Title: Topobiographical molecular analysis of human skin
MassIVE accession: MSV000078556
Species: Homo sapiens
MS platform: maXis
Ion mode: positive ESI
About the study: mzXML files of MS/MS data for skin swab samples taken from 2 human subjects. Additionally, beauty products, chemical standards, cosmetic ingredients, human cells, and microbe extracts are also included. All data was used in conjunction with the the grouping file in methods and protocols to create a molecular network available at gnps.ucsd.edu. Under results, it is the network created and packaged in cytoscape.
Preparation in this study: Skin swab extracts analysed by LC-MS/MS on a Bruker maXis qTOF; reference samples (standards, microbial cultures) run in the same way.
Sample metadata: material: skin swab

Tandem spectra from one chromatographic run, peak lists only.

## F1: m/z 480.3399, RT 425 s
480.335 [66]
478.362 [31]
477.859 [66]
477.357 [79]
472.329 [33]
471.823 [24]
471.319 [70]
469.850 [34]
469.347 [44]
468.846 [100]
460.327 [27]
373.211 [16]
370.735 [22]
362.223 [34]
298.674 [19]
287.150 [14]
285.280 [22]
221.136 [16]
188.102 [18]
177.114 [16]
159.122 [15]
133.087 [23]

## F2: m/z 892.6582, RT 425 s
892.659 [100]
877.626 [5]
876.631 [5]
875.623 [13]
679.767 [7]
549.447 [7]
388.996 [9]
371.179 [7]
358.812 [7]
309.180 [10]
261.035 [7]
178.961 [8]
135.077 [7]
117.088 [8]

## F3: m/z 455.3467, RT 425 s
455.346 [73]
449.813 [39]
449.310 [100]
448.333 [13]
447.834 [29]
447.332 [51]
446.830 [79]
438.817 [10]
438.319 [7]
435.232 [6]
415.254 [7]
351.199 [16]
348.723 [9]
340.213 [9]
285.276 [13]
274.173 [9]
231.148 [6]
210.125 [6]
199.127 [9]
177.112 [6]
133.087 [9]
102.069 [6]

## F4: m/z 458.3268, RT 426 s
458.321 [78]
455.841 [20]
450.807 [11]
450.309 [14]
449.810 [36]
449.308 [100]
447.832 [17]
447.332 [20]
446.829 [18]
351.201 [15]
348.717 [10]
340.697 [13]
340.206 [11]
339.104 [10]
328.223 [11]
305.739 [10]
285.278 [13]
254.142 [11]
241.268 [11]
240.114 [10]
210.123 [12]
135.079 [10]

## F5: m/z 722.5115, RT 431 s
722.510 [100]
719.621 [13]
719.561 [11]
701.538 [12]
549.694 [13]
452.801 [13]
444.107 [17]
373.255 [12]
329.214 [13]
223.142 [12]
199.057 [13]
155.110 [12]

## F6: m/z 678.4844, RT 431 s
678.483 [100]
675.549 [11]
450.292 [9]
439.208 [11]
413.246 [9]
367.133 [8]
365.135 [41]
338.112 [9]
337.103 [30]
330.214 [8]
329.219 [8]
286.214 [8]
281.234 [8]
243.144 [14]
236.939 [9]
226.951 [12]
219.021 [9]
200.102 [8]
167.182 [10]
141.095 [9]
135.091 [10]
99.052 [9]

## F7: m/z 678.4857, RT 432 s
678.483 [77]
676.039 [9]
675.525 [26]
581.148 [9]
513.692 [8]
479.346 [9]
431.110 [8]
418.880 [9]
416.259 [10]
366.140 [17]
365.138 [100]
338.106 [14]
337.103 [48]
306.139 [8]
286.874 [8]
243.158 [8]
224.073 [8]
175.130 [15]
169.071 [8]
126.064 [16]
124.082 [8]
107.080 [8]

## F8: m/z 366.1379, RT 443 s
366.138 [100]
243.101 [11]
242.019 [11]

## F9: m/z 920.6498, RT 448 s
789.985 [84]
678.980 [21]
677.979 [100]
675.984 [19]
657.968 [22]
566.966 [17]
565.960 [66]
563.959 [20]
545.959 [22]
454.936 [34]
453.942 [24]
451.951 [20]
433.946 [42]
339.947 [21]
321.927 [55]
319.933 [43]
297.936 [18]
250.916 [17]
247.930 [29]
238.957 [25]
236.965 [23]
175.988 [23]

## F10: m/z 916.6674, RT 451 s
916.668 [36]
807.994 [24]
789.997 [100]
677.986 [69]
675.974 [48]
657.963 [31]
566.946 [25]
541.946 [23]
508.815 [23]
453.942 [38]
366.185 [24]
361.940 [25]
341.895 [23]
325.994 [23]
324.943 [23]
321.927 [36]
277.960 [26]
249.050 [31]
247.933 [54]
245.941 [26]
238.966 [29]
185.951 [23]

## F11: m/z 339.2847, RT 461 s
339.286 [39]
337.104 [100]
184.889 [7]
163.076 [7]

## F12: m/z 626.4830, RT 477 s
626.485 [100]
611.481 [10]
609.464 [6]
491.418 [10]
477.363 [6]
471.854 [10]
451.386 [8]
401.156 [8]
351.812 [11]
343.338 [8]
333.878 [8]
330.873 [9]
311.169 [10]
299.294 [8]
283.155 [8]
271.872 [8]
268.163 [10]
233.170 [10]
203.163 [10]
199.125 [12]
133.090 [9]
97.101 [8]

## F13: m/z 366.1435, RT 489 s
324.925 [74]
243.101 [100]
154.998 [63]
114.138 [69]
105.036 [60]

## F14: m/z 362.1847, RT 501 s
291.203 [12]
282.904 [15]
243.095 [14]
226.951 [14]
164.076 [17]
163.075 [100]
151.088 [12]
105.034 [31]

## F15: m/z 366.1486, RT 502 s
324.316 [47]
243.102 [100]
223.133 [57]

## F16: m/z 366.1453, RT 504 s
366.141 [100]
363.291 [15]
347.142 [13]
301.098 [14]
252.876 [14]
244.098 [14]
243.099 [27]
214.967 [20]
187.145 [17]
184.892 [15]
103.051 [13]

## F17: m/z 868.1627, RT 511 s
868.158 [100]
860.139 [10]
670.740 [10]
525.261 [11]
454.923 [9]
414.942 [13]
350.909 [10]
348.292 [12]
269.725 [15]
268.257 [10]
233.174 [22]
232.920 [10]
231.196 [15]
189.151 [9]
175.135 [14]
174.155 [10]
173.153 [41]
156.119 [10]
134.117 [9]
117.091 [15]
115.110 [15]
115.079 [10]

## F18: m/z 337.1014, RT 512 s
337.103 [100]
335.190 [5]
317.960 [3]
277.138 [2]
152.062 [3]

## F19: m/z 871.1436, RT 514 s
871.139 [68]
869.162 [27]
868.661 [100]
868.155 [86]
867.663 [97]
867.537 [23]
862.096 [28]
805.064 [23]
693.802 [21]
561.404 [23]
425.330 [23]
337.102 [39]
327.758 [43]
298.737 [37]
289.237 [28]
270.218 [31]
269.718 [35]
251.160 [23]
243.172 [30]
241.203 [25]
233.177 [56]
173.155 [43]

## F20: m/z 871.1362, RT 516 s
871.138 [46]
869.160 [56]
868.654 [64]
868.151 [85]
867.855 [12]
867.654 [100]
860.625 [8]
487.316 [8]
429.273 [8]
371.244 [10]
332.244 [9]
313.107 [8]
298.739 [9]
233.168 [13]
231.196 [11]
175.133 [15]
174.154 [24]
173.155 [14]
118.096 [8]
117.090 [13]
115.112 [13]
115.074 [8]

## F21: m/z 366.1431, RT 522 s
366.138 [100]
258.159 [8]
171.977 [10]
164.132 [9]
151.094 [7]
105.047 [10]

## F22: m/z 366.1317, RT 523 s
364.286 [52]
284.806 [84]
243.115 [84]
129.989 [100]

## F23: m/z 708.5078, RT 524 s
708.510 [54]
665.463 [8]
664.458 [47]
663.450 [100]
496.267 [13]
495.261 [36]
440.207 [22]
439.201 [39]
384.136 [10]
383.140 [44]
366.138 [14]
365.136 [47]
363.925 [7]
357.773 [8]
329.087 [8]
327.077 [21]
307.112 [14]
266.145 [7]
192.945 [7]
148.121 [8]
135.079 [9]
123.075 [7]

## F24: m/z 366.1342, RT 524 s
366.140 [100]
307.134 [8]
279.154 [8]
243.102 [20]
170.006 [8]
163.079 [8]
141.116 [8]
128.957 [7]
111.868 [7]

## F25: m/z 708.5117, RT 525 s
708.510 [100]
706.460 [9]
666.473 [10]
665.459 [18]
664.450 [47]
663.456 [68]
621.516 [9]
495.263 [59]
440.205 [28]
439.201 [35]
384.145 [8]
383.140 [48]
366.140 [25]
365.135 [74]
328.084 [13]
327.075 [44]
307.112 [12]
269.725 [10]
251.043 [11]
189.136 [10]
123.941 [8]
117.090 [8]

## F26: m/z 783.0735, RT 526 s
783.072 [71]
781.092 [100]
780.591 [93]
780.450 [13]
772.583 [16]
740.541 [10]
713.049 [10]
540.359 [10]
505.342 [11]
443.181 [11]
388.847 [9]
388.278 [9]
365.139 [17]
347.276 [11]
337.111 [14]
299.238 [19]
233.168 [12]
231.196 [19]
198.119 [11]
173.153 [31]
117.090 [22]
115.112 [21]

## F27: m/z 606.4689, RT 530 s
606.471 [100]
600.931 [12]
599.459 [10]
598.942 [11]
598.459 [18]
597.957 [44]
437.836 [10]
389.241 [11]
365.137 [10]
353.065 [10]
327.769 [10]
321.251 [11]
298.736 [12]
279.231 [11]
269.718 [11]
233.173 [18]
175.138 [20]
173.153 [16]
148.962 [10]
117.090 [9]
101.095 [11]
90.975 [10]

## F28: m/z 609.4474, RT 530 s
609.446 [43]
607.481 [38]
606.967 [100]
606.470 [74]
600.963 [16]
600.443 [13]
598.955 [19]
598.451 [29]
597.957 [24]
597.495 [10]
559.785 [11]
473.860 [11]
356.776 [12]
347.272 [12]
269.712 [10]
243.181 [10]
231.197 [11]
214.152 [10]
202.209 [12]
173.153 [23]
165.930 [10]
115.112 [25]

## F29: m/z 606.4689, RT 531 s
606.468 [100]
603.403 [5]
600.937 [9]
600.434 [11]
599.462 [12]
598.951 [5]
598.459 [14]
597.953 [33]
496.818 [4]
360.274 [5]
359.263 [4]
336.768 [4]
330.242 [8]
282.844 [4]
274.994 [4]
273.194 [4]
250.192 [4]
231.195 [6]
173.153 [10]
135.105 [5]
117.091 [10]
105.034 [4]

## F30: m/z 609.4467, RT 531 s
609.439 [100]
607.467 [32]
606.971 [69]
606.464 [67]
603.614 [8]
600.431 [17]
599.450 [13]
598.953 [10]
598.453 [21]
597.952 [19]
577.473 [9]
561.404 [9]
514.351 [8]
417.790 [9]
359.252 [9]
313.216 [8]
269.714 [13]
250.204 [8]
231.200 [10]
173.153 [18]
117.089 [21]
115.111 [14]

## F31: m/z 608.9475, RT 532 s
608.947 [100]
607.102 [6]
606.971 [81]
606.467 [82]
600.938 [6]
600.431 [11]
600.156 [6]
598.462 [29]
597.948 [32]
398.729 [6]
397.286 [6]
347.275 [9]
328.260 [11]
301.216 [6]
298.736 [9]
289.241 [8]
265.962 [7]
231.193 [12]
214.155 [6]
175.133 [12]
174.158 [9]
173.154 [28]

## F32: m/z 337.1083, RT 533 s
337.104 [100]
335.317 [2]
335.186 [3]
318.868 [2]
291.183 [2]
215.172 [2]
193.122 [3]
107.964 [2]
101.085 [2]

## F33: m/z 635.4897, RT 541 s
635.484 [100]
632.988 [6]
632.467 [5]
627.478 [15]
626.974 [6]
626.740 [5]
491.377 [5]
471.797 [6]
389.231 [5]
386.799 [5]
366.128 [5]
311.221 [5]
309.225 [6]
287.193 [5]
234.177 [5]
232.201 [5]
185.133 [5]
184.887 [6]
173.154 [12]
172.094 [5]
124.078 [6]
117.095 [6]

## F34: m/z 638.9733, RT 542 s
638.971 [49]
637.465 [17]
637.389 [14]
636.993 [22]
636.493 [54]
635.991 [100]
635.492 [68]
629.972 [13]
629.441 [21]
629.002 [14]
627.982 [23]
627.484 [18]
626.975 [38]
504.853 [14]
272.195 [20]
271.225 [14]
269.711 [13]
261.205 [12]
241.193 [15]
235.158 [13]
173.154 [32]
115.112 [12]

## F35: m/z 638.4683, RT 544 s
638.470 [74]
636.493 [52]
635.992 [75]
635.489 [100]
631.483 [8]
629.950 [5]
629.448 [11]
628.481 [5]
627.981 [12]
627.475 [18]
626.970 [15]
339.290 [6]
327.763 [6]
298.738 [7]
269.720 [7]
233.178 [9]
231.196 [11]
214.152 [6]
173.151 [10]
117.090 [6]
115.111 [12]
101.099 [5]

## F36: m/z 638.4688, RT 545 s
638.470 [86]
636.950 [10]
636.492 [57]
635.993 [69]
635.488 [100]
629.995 [9]
629.950 [13]
629.449 [32]
627.477 [18]
626.975 [20]
429.291 [9]
394.813 [10]
340.224 [9]
328.266 [11]
307.748 [10]
299.245 [10]
290.217 [9]
173.154 [20]
117.123 [12]
117.089 [24]
115.111 [18]
107.970 [9]

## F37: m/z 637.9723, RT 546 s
637.966 [86]
635.991 [79]
635.486 [100]
634.974 [15]
629.456 [12]
627.984 [16]
627.485 [16]
626.979 [27]
420.257 [10]
385.795 [14]
351.241 [14]
327.759 [11]
252.893 [9]
243.174 [13]
233.175 [11]
214.161 [11]
209.120 [9]
175.136 [11]
174.159 [9]
173.150 [16]
121.067 [11]
115.112 [17]

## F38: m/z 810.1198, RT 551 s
810.113 [100]
808.402 [7]
806.109 [8]
804.868 [8]
804.230 [7]
801.588 [7]
643.794 [7]
414.817 [9]
393.803 [8]
293.168 [8]
290.231 [7]
269.719 [8]
267.051 [7]
254.905 [7]
233.175 [6]
231.194 [17]
214.153 [7]
173.155 [10]
117.092 [15]
115.112 [10]
115.075 [8]
101.095 [6]

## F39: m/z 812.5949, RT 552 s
812.593 [67]
810.612 [86]
810.329 [10]
810.115 [100]
809.615 [74]
809.463 [14]
808.600 [10]
677.488 [10]
617.967 [10]
480.383 [10]
428.954 [12]
399.242 [10]
365.138 [18]
294.207 [11]
291.153 [9]
269.712 [11]
265.095 [10]
237.134 [10]
233.175 [10]
174.155 [10]
173.155 [23]
115.112 [11]

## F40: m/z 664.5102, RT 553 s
664.510 [100]
662.503 [13]
658.471 [9]
658.189 [6]
658.138 [6]
657.478 [6]
656.504 [9]
655.993 [20]
487.322 [7]
414.804 [6]
408.318 [6]
366.128 [6]
365.134 [6]
337.101 [10]
327.776 [6]
321.254 [7]
269.727 [5]
249.219 [6]
233.171 [10]
173.152 [6]
138.975 [5]
115.113 [10]

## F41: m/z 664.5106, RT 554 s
664.508 [100]
662.828 [6]
662.495 [8]
662.166 [5]
661.481 [8]
657.493 [12]
656.996 [8]
656.488 [10]
656.000 [10]
485.332 [6]
385.802 [5]
365.136 [6]
311.284 [6]
299.750 [6]
299.248 [9]
234.177 [7]
232.186 [6]
231.195 [7]
175.129 [7]
174.158 [7]
173.155 [17]
117.090 [8]

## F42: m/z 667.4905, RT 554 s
667.486 [67]
665.915 [9]
665.513 [54]
665.012 [66]
664.506 [100]
659.477 [8]
657.496 [12]
657.000 [11]
656.496 [16]
656.010 [11]
559.286 [8]
472.877 [7]
441.308 [8]
311.217 [7]
301.220 [14]
298.737 [8]
270.725 [8]
234.184 [12]
175.130 [11]
173.155 [25]
129.987 [7]
115.110 [11]

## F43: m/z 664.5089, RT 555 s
664.511 [100]
662.843 [4]
662.527 [3]
661.846 [6]
658.986 [5]
658.807 [3]
658.472 [9]
657.508 [4]
656.999 [4]
656.493 [15]
655.991 [19]
347.280 [4]
328.259 [5]
327.759 [5]
272.698 [3]
233.172 [6]
231.197 [6]
173.155 [5]
118.095 [3]
117.091 [10]
115.110 [7]
115.075 [5]

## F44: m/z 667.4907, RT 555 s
667.488 [69]
665.923 [5]
665.806 [6]
665.514 [39]
665.012 [100]
664.510 [94]
659.473 [10]
657.486 [7]
656.996 [12]
656.506 [15]
655.986 [13]
503.367 [7]
498.883 [7]
369.281 [7]
347.280 [7]
298.733 [10]
290.234 [7]
270.859 [5]
241.206 [6]
233.171 [11]
231.193 [6]
173.153 [15]

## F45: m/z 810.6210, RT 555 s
810.618 [100]
808.688 [15]
808.588 [14]
801.091 [14]
657.450 [14]
429.275 [19]
347.176 [13]
337.275 [14]
291.213 [19]
289.228 [13]
283.264 [16]
234.176 [18]
233.176 [19]
231.196 [33]
214.152 [13]
174.156 [20]
173.156 [33]
147.116 [14]
117.092 [25]
115.112 [22]
115.072 [13]
105.945 [15]

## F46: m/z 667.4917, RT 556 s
667.487 [90]
665.515 [74]
665.417 [5]
665.013 [100]
664.700 [7]
664.510 [69]
663.490 [6]
659.478 [5]
658.476 [9]
656.987 [9]
656.496 [9]
655.994 [5]
407.291 [5]
289.239 [5]
272.194 [6]
269.720 [6]
231.192 [10]
174.158 [5]
173.153 [9]
117.093 [5]
116.116 [4]
115.112 [13]

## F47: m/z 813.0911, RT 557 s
813.093 [37]
811.119 [21]
810.611 [86]
810.117 [100]
809.722 [9]
809.615 [56]
681.100 [9]
564.731 [9]
551.910 [9]
485.345 [12]
429.289 [9]
392.813 [9]
337.108 [11]
301.226 [9]
250.209 [8]
233.173 [9]
231.197 [9]
214.147 [8]
173.154 [17]
157.127 [9]
117.090 [15]
115.112 [28]

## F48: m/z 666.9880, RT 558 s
666.987 [100]
665.013 [65]
664.512 [87]
663.999 [3]
663.828 [5]
663.490 [8]
658.473 [10]
657.505 [3]
657.014 [4]
656.508 [10]
655.996 [7]
446.818 [3]
337.111 [4]
231.195 [4]
175.137 [4]
174.154 [4]
173.155 [12]
159.138 [4]
117.092 [7]
115.112 [11]
107.966 [5]

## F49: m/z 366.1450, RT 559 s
366.140 [100]
364.218 [7]
363.215 [6]
281.171 [7]
249.160 [8]
243.099 [10]
141.119 [8]
133.086 [8]
116.054 [7]
105.063 [8]

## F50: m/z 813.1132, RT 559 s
811.524 [11]
811.117 [38]
810.624 [67]
810.114 [100]
810.008 [8]
809.615 [43]
809.058 [9]
802.607 [7]
495.782 [7]
427.305 [12]
383.203 [9]
365.138 [11]
346.170 [7]
278.912 [7]
270.235 [8]
235.186 [7]
231.196 [15]
185.131 [8]
173.156 [14]
118.095 [7]
117.092 [13]
115.113 [12]

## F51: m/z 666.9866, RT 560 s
666.987 [68]
665.418 [10]
665.294 [10]
665.222 [7]
665.014 [58]
664.799 [9]
664.509 [100]
664.096 [6]
664.001 [9]
663.827 [7]
663.484 [7]
656.491 [15]
655.995 [11]
603.424 [7]
347.280 [7]
327.755 [6]
303.885 [6]
243.177 [7]
185.128 [6]
173.154 [12]
117.089 [12]
115.110 [17]

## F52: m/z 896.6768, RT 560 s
896.676 [100]
894.734 [10]
854.861 [9]
814.570 [8]
808.300 [8]
769.486 [9]
589.257 [9]
503.363 [10]
380.180 [8]
347.302 [8]
347.276 [13]
289.234 [9]
283.279 [9]
233.176 [10]
231.198 [9]
203.163 [9]
197.920 [8]
185.136 [9]
175.133 [13]
173.153 [26]
117.091 [9]
115.112 [17]

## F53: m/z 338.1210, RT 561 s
107.966 [100]

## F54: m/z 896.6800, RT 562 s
896.674 [100]
855.804 [8]
855.553 [8]
815.063 [10]
624.727 [7]
462.913 [7]
370.788 [7]
365.129 [7]
343.773 [8]
323.186 [7]
269.898 [7]
255.931 [6]
233.178 [16]
231.197 [7]
215.160 [7]
174.155 [8]
173.155 [29]
159.136 [7]
145.121 [8]
118.093 [7]
117.092 [19]
115.112 [26]

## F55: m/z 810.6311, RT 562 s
810.624 [100]
805.696 [27]
803.624 [19]
664.725 [20]
649.497 [22]
546.375 [22]
431.763 [19]
430.277 [19]
429.288 [30]
369.261 [22]
366.292 [19]
301.813 [18]
291.214 [19]
289.235 [22]
251.184 [19]
231.198 [25]
175.136 [30]
173.152 [54]
151.107 [19]
125.101 [23]
117.090 [22]
115.110 [38]

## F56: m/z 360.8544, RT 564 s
347.279 [6]
344.211 [5]
343.154 [17]
277.915 [11]
226.956 [6]
192.944 [18]
190.908 [6]
175.949 [6]
165.085 [6]
164.078 [17]
163.075 [100]
115.036 [6]
107.967 [10]
106.041 [6]
105.032 [21]

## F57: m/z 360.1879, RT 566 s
224.886 [7]
192.946 [4]
164.079 [15]
164.035 [6]
163.076 [100]
107.970 [6]
106.037 [6]
105.033 [38]

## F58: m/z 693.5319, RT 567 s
693.530 [100]
688.732 [5]
687.993 [7]
685.515 [6]
685.010 [10]
608.671 [5]
603.761 [4]
472.865 [7]
427.296 [6]
378.875 [4]
369.262 [5]
367.278 [4]
365.137 [5]
327.760 [4]
269.718 [7]
231.198 [5]
203.164 [4]
199.122 [4]
173.155 [8]
117.092 [6]
115.112 [6]
108.084 [4]

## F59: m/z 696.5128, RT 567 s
696.509 [45]
694.829 [5]
694.529 [20]
694.033 [65]
693.529 [100]
688.014 [5]
685.943 [4]
685.522 [9]
685.014 [8]
678.647 [6]
301.212 [5]
298.736 [5]
269.717 [6]
243.177 [4]
233.174 [7]
231.192 [6]
214.151 [4]
175.131 [5]
117.092 [7]
116.121 [5]
115.114 [6]
107.967 [9]

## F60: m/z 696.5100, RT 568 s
696.509 [64]
694.533 [33]
694.034 [82]
693.647 [5]
693.531 [100]
687.489 [4]
686.515 [7]
685.521 [8]
685.018 [12]
480.387 [4]
478.306 [4]
388.796 [4]
365.143 [9]
356.781 [4]
328.256 [4]
290.736 [4]
233.176 [6]
175.133 [5]
174.161 [7]
173.154 [14]
117.091 [12]
115.112 [5]

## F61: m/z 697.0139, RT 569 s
697.010 [44]
695.037 [14]
694.534 [45]
694.031 [100]
693.529 [71]
687.496 [10]
686.527 [6]
686.026 [5]
685.521 [7]
685.016 [9]
487.330 [5]
387.269 [5]
371.234 [6]
298.742 [6]
291.217 [9]
277.923 [6]
233.178 [5]
231.194 [6]
175.130 [6]
173.152 [9]
117.090 [8]
115.111 [10]

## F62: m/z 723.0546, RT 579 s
723.045 [100]
721.499 [29]
721.318 [100]
721.002 [24]
720.634 [31]
714.546 [24]
714.036 [27]
705.489 [23]
686.443 [25]
468.878 [20]
464.364 [22]
365.130 [28]
284.270 [21]
283.261 [35]
233.173 [30]
231.199 [43]
177.092 [19]
173.154 [30]
160.147 [19]
117.095 [19]
115.112 [19]
115.079 [21]

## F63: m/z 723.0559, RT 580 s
723.058 [100]
721.320 [16]
720.624 [9]
720.240 [8]
715.049 [10]
714.546 [13]
714.053 [11]
709.343 [7]
706.154 [8]
621.423 [7]
487.332 [7]
475.840 [7]
347.291 [6]
327.791 [7]
327.762 [7]
311.228 [7]
283.273 [7]
269.714 [8]
233.175 [6]
231.196 [14]
117.087 [7]
115.113 [6]
